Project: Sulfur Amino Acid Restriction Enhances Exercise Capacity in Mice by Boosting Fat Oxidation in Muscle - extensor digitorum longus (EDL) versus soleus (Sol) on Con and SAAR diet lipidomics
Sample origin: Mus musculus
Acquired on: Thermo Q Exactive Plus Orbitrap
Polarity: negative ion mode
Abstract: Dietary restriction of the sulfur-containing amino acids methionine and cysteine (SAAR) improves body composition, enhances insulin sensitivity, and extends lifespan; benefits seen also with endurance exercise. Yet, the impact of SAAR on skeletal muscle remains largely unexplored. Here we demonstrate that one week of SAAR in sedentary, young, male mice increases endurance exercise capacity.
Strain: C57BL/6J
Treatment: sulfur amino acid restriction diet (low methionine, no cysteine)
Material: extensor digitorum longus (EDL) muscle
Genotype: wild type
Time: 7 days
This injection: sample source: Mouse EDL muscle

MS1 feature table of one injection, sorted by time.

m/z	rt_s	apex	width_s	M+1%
701.332	440	2.5e5	10	43
405.150	440	2.4e5	7	-
407.244	440	2.3e5	28	-
537.342	440	1.5e5	17	-
495.216	440	1.2e5	14	-
357.265	441	9.9e5	17	21
403.153	441	7.2e5	10	-
305.176	441	4.6e5	44	-
361.215	441	2.4e5	7	-
415.307	441	2.3e5	26	-
463.255	441	1.9e5	7	-
583.385	441	1.8e5	54	-
456.333	441	1.8e5	6	-
335.024	441	1.7e5	6	-
389.247	441	1.7e5	26	-
323.169	441	1.6e5	18	-
245.155	441	1.5e5	21	-
500.077	441	1.2e5	10	-
219.139	441	1.2e5	11	-
413.291	443	1.1e6	22	27
253.217	443	7.1e5	11	-
245.095	443	3.0e5	10	-
489.249	443	2.4e5	14	-
451.307	443	1.8e5	71	-
335.419	443	1.7e5	26	-
585.401	443	1.6e5	26	-
350.242	443	1.6e5	18	-
313.078	443	1.5e5	10	-
344.216	443	1.4e5	7	-
290.154	443	1.2e5	6	-
355.195	443	1.2e5	7	-
429.334	444	6.7e5	10	24
234.126	444	3.4e5	8	-
327.161	444	3.0e5	35	-
433.236	444	1.9e5	13	-
494.030	444	1.8e5	13	-
287.202	444	1.7e5	21	-
205.160	444	1.2e5	7	-
393.171	446	2.7e5	15	-
492.033	446	2.3e5	15	-
526.315	446	2.0e5	7	-
413.195	446	1.7e5	15	-
427.307	447	7.6e5	47	-
409.296	447	7.4e5	25	35
251.129	447	7.4e5	11	-
331.156	447	3.7e5	13	-
513.344	447	3.4e5	49	-
527.359	447	3.3e5	56	-
485.349	447	2.9e5	58	-
407.280	447	2.3e5	74	-
465.322	447	2.2e5	49	-
509.348	447	2.1e5	50	-
347.199	447	2.0e5	38	-
468.341	447	1.5e5	60	-
445.273	447	1.5e5	18	-
254.148	447	1.5e5	7	-
595.386	447	1.3e5	21	-
581.369	447	1.2e5	18	-
217.123	447	1.2e5	10	-
232.111	448	1.0e6	10	-
329.176	448	1.0e6	21	26
233.119	448	6.9e5	11	-
441.322	448	6.8e5	49	32
341.212	448	3.8e5	13	-
761.392	448	2.6e5	14	55
283.171	448	2.3e5	18	-
363.218	448	2.2e5	70	-
205.123	448	1.9e5	11	-
223.170	448	1.7e5	10	-
369.127	448	1.5e5	13	-
470.321	448	1.4e5	28	-
415.166	448	1.3e5	6	-
483.333	450	7.1e5	22	38
343.155	450	4.9e5	8	-
273.150	450	4.6e5	11	-
232.098	450	2.9e5	10	-
357.170	450	1.2e5	17	-
343.228	451	1.2e6	11	25
215.165	451	5.5e5	24	-
459.230	451	5.1e5	24	30
451.270	451	2.8e5	14	-
403.225	451	1.6e5	17	-
313.174	451	1.4e5	11	-
479.301	451	1.4e5	38	-
375.231	451	1.3e5	6	-
717.386	451	1.3e5	10	-
221.118	451	1.2e5	21	-
439.307	453	5.6e5	46	29
351.254	453	4.1e5	46	25
347.223	453	2.6e5	77	-
459.289	453	2.3e5	11	-
255.176	453	1.7e5	31	-
461.268	453	1.6e5	19	-
283.080	453	1.5e5	8	-
224.137	453	1.3e5	7	-
219.176	453	1.2e5	8	-
297.126	454	6.1e5	10	21
303.160	454	3.6e5	19	-
287.165	454	3.6e5	35	-
309.150	454	2.4e5	10	-
429.322	454	2.3e5	31	-
319.155	454	2.1e5	15	-
357.208	454	2.0e5	33	-
556.329	454	1.9e5	14	-
503.315	454	1.9e5	35	-
222.077	454	1.8e5	13	-
446.275	454	1.7e5	10	-
203.108	454	1.7e5	13	-
387.194	454	1.5e5	7	-
454.326	454	1.5e5	29	-
383.163	454	1.4e5	10	-
314.169	454	1.4e5	14	-
320.195	454	1.2e5	8	-
475.262	455	5.8e5	11	29
423.312	455	4.0e5	25	-
395.280	455	3.7e5	63	-
221.191	455	3.6e5	8	-
337.135	455	2.8e5	8	-
419.257	455	2.2e5	15	-
557.321	455	2.0e5	11	-
467.179	455	1.9e5	15	-
405.205	455	1.9e5	10	-
460.291	455	1.8e5	8	-
278.148	455	1.6e5	13	-
530.333	455	1.6e5	18	-
498.352	455	1.4e5	29	-
400.279	455	1.3e5	14	-
397.296	457	1.0e6	21	26
301.145	457	6.8e5	10	20
229.181	457	6.5e5	25	-
467.338	457	4.8e5	65	-
289.181	457	3.0e5	54	-
295.175	457	2.1e5	8	-
259.134	457	1.5e5	11	-
321.220	457	1.4e5	8	-
576.331	457	1.2e5	7	-
459.274	457	1.2e5	7	-
315.161	458	1.0e6	11	22
552.331	458	9.4e5	13	34
279.233	458	8.1e5	10	20
281.212	458	5.8e5	65	19
453.322	458	3.6e5	50	-
231.175	458	3.2e5	19	-
285.186	458	2.7e5	13	-
397.200	458	2.5e5	22	-
482.347	458	2.4e5	8	-
433.273	458	2.2e5	17	-
447.289	458	2.1e5	15	-
367.168	458	1.9e5	19	-
517.331	458	1.7e5	11	-
228.169	458	1.5e5	13	-
544.349	458	1.4e5	11	-
561.357	458	1.4e5	15	-
557.406	458	1.3e5	52	-
287.223	460	1.2e6	24	16
315.254	460	9.9e5	19	18
497.348	460	4.2e5	46	-
341.196	460	4.2e5	29	-
407.188	460	3.0e5	14	-
541.375	460	2.9e5	52	-
435.148	460	2.7e5	8	-
539.359	460	2.7e5	63	-
500.058	460	2.2e5	11	-
476.038	460	1.6e5	13	-
599.417	460	1.3e5	13	-
269.354	460	1.3e5	14	-
323.188	461	1.1e6	17	23
291.197	461	5.1e5	57	-
429.334	461	4.0e5	10	-
357.301	461	2.3e5	21	-
478.035	461	1.2e5	11	-
233.039	462	8.6e5	12	25
220.147	462	7.3e5	11	-
499.364	462	4.0e5	47	-
375.218	462	2.8e5	47	-
319.219	462	2.7e5	35	-
701.391	462	1.8e5	47	-
597.401	462	1.8e5	28	-
543.390	462	1.6e5	42	-
355.204	464	5.3e5	14	27
649.411	464	3.7e5	11	45
513.380	464	2.6e5	68	-
595.312	464	2.2e5	12	-
417.278	464	1.7e5	12	-
478.053	464	1.5e5	13	-
219.139	464	1.3e5	18	-
492.033	464	1.2e5	10	-
365.270	465	1.0e6	15	25
371.280	465	6.5e5	32	22
469.283	465	5.5e5	17	-
511.364	465	4.4e5	53	35
465.181	465	3.0e5	18	-
239.067	465	2.9e5	11	-
631.402	465	2.4e5	10	-
645.383	465	2.3e5	7	-
377.086	465	2.2e5	74	-
429.204	465	2.1e5	19	-
479.337	465	2.0e5	54	-
492.201	465	1.9e5	15	-
413.195	465	1.5e5	8	-
